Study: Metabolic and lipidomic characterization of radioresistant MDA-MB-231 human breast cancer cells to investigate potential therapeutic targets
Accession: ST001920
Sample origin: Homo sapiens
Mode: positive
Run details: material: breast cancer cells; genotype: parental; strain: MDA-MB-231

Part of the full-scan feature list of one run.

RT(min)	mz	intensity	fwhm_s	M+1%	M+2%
1.76	749.5	1.7e4	4	-	-
1.76	623.6	1.6e4	4	-	-
1.76	790.4	3.1e4	5	45	-
1.76	718.5	2.8e4	7	-	-
1.76	762.4	2.7e4	5	-	-
1.76	768.5	2.6e4	5	52	-
1.76	895.5	2.2e4	7	-	-
1.76	790.0	2.2e4	2	-	-
1.76	617.0	2.0e4	4	-	-
1.76	773.9	1.9e4	3	-	-
1.76	793.4	1.9e4	4	-	-
1.76	703.5	1.8e4	4	-	-
1.76	792.4	1.8e4	7	-	-
1.76	750.4	1.6e4	5	-	-
1.76	814.5	2.4e4	8	-	-
1.76	823.3	2.3e4	4	-	-
1.76	522.6	2.0e4	4	-	-
1.76	795.4	1.7e4	1	-	-
1.76	895.2	1.7e4	4	-	-
1.77	782.6	3.0e4	3	-	-
1.77	532.2	2.6e4	11	49	-
1.77	799.1	1.9e4	1	-	-
1.77	985.4	1.9e4	9	-	-
1.77	986.0	1.8e4	2	-	-
1.77	840.8	1.8e4	4	-	-
1.77	825.9	1.7e4	7	-	-
1.77	731.9	1.7e4	2	-	-
1.77	807.2	1.6e4	2	-	-
1.77	520.7	1.6e4	2	-	-
1.77	1040.1	1.6e4	2	-	-
1.77	1013.7	2.9e4	1	-	-
1.77	747.7	2.2e4	9	-	-
1.77	1037.1	2.0e4	3	60	-
1.77	1025.4	1.9e4	1	-	-
1.77	685.3	1.8e4	3	-	-
1.77	591.5	1.7e4	7	-	-
1.77	744.2	1.7e4	1	76	-
1.77	639.1	1.7e4	2	-	-
1.77	824.8	2.0e4	12	-	-
1.77	772.5	2.5e4	7	-	-
